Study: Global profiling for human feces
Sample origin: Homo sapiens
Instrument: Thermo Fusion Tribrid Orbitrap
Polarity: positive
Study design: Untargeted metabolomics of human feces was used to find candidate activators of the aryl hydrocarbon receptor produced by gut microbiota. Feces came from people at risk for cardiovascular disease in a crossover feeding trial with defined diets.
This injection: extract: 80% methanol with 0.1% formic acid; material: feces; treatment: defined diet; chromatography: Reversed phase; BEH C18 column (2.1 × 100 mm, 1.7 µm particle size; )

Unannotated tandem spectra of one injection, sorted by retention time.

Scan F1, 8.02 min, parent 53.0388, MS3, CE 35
         m/z      rel_int
-------------------------
     51.0235          999

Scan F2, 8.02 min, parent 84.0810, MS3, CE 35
         m/z      rel_int
-------------------------
     55.0546           48
     56.0498          413
     82.0658           75
     84.0810          999

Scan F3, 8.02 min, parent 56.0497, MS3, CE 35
         m/z      rel_int
-------------------------
     50.2506          871
     50.4428          999

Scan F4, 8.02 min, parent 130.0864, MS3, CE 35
         m/z      rel_int
-------------------------
     55.7327          832
     77.6898          915
    118.1991          999

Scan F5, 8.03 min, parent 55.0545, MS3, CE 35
         m/z      rel_int
-------------------------
     50.0204          999
     53.4535          941

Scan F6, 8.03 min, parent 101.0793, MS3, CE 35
         m/z      rel_int
-------------------------
     50.5428          677
     53.2918          702
     58.7359          658
     61.0823          589
     63.0451          701
     63.6806          999
     65.2502          660
     65.9450          543
     67.7414          654
     69.3383          649
     70.2971          766
     70.8930          627
     73.1424          775
     74.4891          898
     75.8502          821
     75.9935          714
     76.8672          673
     78.5839          648
     78.6405          660
     80.8926          619
     82.6907          717
     92.2681          673
     93.9716          658

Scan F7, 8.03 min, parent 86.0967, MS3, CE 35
         m/z      rel_int
-------------------------
     64.6436          999

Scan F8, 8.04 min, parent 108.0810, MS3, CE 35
         m/z      rel_int
-------------------------
     66.8924          123
     78.8459          135
     91.2785          146
     93.0581          459
    104.2900          140
    108.0808          999

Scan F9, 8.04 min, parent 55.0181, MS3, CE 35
         m/z      rel_int
-------------------------
     51.2560          999

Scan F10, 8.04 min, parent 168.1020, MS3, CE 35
         m/z      rel_int
-------------------------
     54.1763          735
     54.6317          762
     59.4520          727
     59.5920          775
     64.7799          749
     64.9202          968
     66.9333          778
     67.8261          870
     68.9916          771
     71.2271          742
     76.3006          974
     78.0350          798
     82.0847          813
     84.0054          684
     89.0976          856
     93.5819          787
     93.6867          748
     95.7688          830
    111.8665          701
    117.2675          796
    128.3059          910
    139.3506          786
    148.1983          999
    155.4642          819

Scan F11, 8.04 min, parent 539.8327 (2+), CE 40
         m/z      rel_int
-------------------------
     57.0337           48
     73.0286           54
     87.0443          133
     89.0599          999
    101.0602           96
    133.0860          411
    145.0859           62
    177.1117           78
    178.2687           59
    178.2888           87

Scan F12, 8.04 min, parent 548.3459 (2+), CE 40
         m/z      rel_int
-------------------------
     57.0337           45
     73.0288           36
     87.0444          181
     89.0599          999
    101.0598          109
    133.0861          485
    145.0863           45
    177.1122           77
    178.2740          231
    178.2935           76

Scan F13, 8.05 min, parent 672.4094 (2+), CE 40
         m/z      rel_int
-------------------------
     73.0287           87
     87.0443          265
     89.0599          999
     95.0494           64
     99.0444           39
    111.0442           73
    113.0600           36
    133.0861          376
    137.0600           37
    177.1123           48

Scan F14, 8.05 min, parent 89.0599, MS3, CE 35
         m/z      rel_int
-------------------------
     54.9966          999
     59.1306          927
     60.2280          857
     60.9191          909
     66.8017          937
     67.7101          774
     67.8554          737
     82.8033          711
     83.6018          707
     84.3618          804
     84.4622          910
     85.4661          804
     87.3139          959

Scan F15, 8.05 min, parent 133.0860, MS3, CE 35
         m/z      rel_int
-------------------------
     62.1258          999
     74.2129          974

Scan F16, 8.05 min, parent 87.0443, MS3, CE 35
         m/z      rel_int
-------------------------
     50.7340          665
     51.2380          776
     52.6203          784
     53.6415          812
     54.1365          707
     55.1517          999
     58.8762          845
     59.2350          722
     59.7707          859
     61.9535          789
     62.4341          803
     64.1474          864
     66.6429          751
     70.8375          854
     71.0808          823
     71.5107          905
     77.9693          843
     78.0592          819
     81.5779          668
     83.8828          837
     84.8534          729
     85.0269          912

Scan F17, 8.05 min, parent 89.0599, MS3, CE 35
         m/z      rel_int
-------------------------
     56.7763          814
     59.3875          802
     66.1672          719
     69.6684          675
     75.7419          697
     76.0131          764
     77.0848          856
     77.3859          827
     79.9969          683
     80.8170          999
     82.6257          669
     86.2857          876

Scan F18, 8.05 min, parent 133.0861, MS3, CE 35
         m/z      rel_int
-------------------------
     66.5521          896
     70.6847          909
     75.7649          999

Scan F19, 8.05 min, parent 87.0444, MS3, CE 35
         m/z      rel_int
-------------------------
     51.8329          824
     52.5653          719
     53.2244          711
     55.9100          883
     56.1845          846
     58.7203          775
     62.3343          761
     62.9486          811
     64.6951          795
     64.7874          764
     69.4875          745
     72.6370          785
     74.2425          819
     77.4259          843
     81.7280          999

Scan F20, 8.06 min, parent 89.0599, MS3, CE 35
         m/z      rel_int
-------------------------
     68.4433          872
     69.7598          999
     76.5971          857
     80.4059          953
     80.9404          824
     84.3970          809

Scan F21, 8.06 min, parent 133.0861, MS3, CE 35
         m/z      rel_int
-------------------------
     73.7359          256
     78.8175          262
     79.2506          248
     89.0602          999
     99.2239          271

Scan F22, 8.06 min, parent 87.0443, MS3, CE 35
         m/z      rel_int
-------------------------
     55.3398          920
     75.0382          999

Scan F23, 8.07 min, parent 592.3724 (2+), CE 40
         m/z      rel_int
-------------------------
     57.0338           47
     73.0287           60
     87.0443          208
     89.0599          999
    101.0599           86
    133.0861          406
    145.0862           47
    177.1125           61

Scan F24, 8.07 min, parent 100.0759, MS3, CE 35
         m/z      rel_int
-------------------------
     56.0499          491
    100.0757          999

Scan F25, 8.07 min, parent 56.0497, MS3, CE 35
         m/z      rel_int
-------------------------
     52.6797          357
     56.0498          999

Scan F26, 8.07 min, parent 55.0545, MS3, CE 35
         m/z      rel_int
-------------------------
     50.5520          999
     51.3092          835

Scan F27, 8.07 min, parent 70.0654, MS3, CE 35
         m/z      rel_int
-------------------------
     53.6960           56
     55.2144           60
     55.6908           58
     55.8392           56
     58.1816           56
     58.8027           67
     62.5754           56
     65.9739           54
     66.4627           53
     68.1468           48
     70.0653          999

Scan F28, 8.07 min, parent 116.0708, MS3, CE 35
         m/z      rel_int
-------------------------
     51.7561          721
     52.0576          725
     56.2722          813
     60.4423          819
     60.5096          825
     60.6281          862
     63.1477          781
     65.5210          854
     71.6970          760
     72.2120          743
     72.5824          806
     74.8220          769
     74.9833          806
     76.7346          798
     77.4301          738
     79.9772          785
     83.8472          848
     87.8846          706
     91.7282          815
     96.2138          999
     99.0083          801
    100.9212          756
    112.1014          817

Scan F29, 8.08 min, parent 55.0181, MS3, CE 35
         m/z      rel_int
-------------------------
     50.0488          955
     50.2407          970
     51.4240          999
     53.2258          893

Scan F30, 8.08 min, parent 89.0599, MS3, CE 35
         m/z      rel_int
-------------------------
     63.6127          886
     64.7540          696
     66.2209          761
     70.9117          716
     74.1188          813
     76.4473          823
     80.5340          674
     83.0850          656
     84.0965          705
     85.6552          999
     86.5944          840
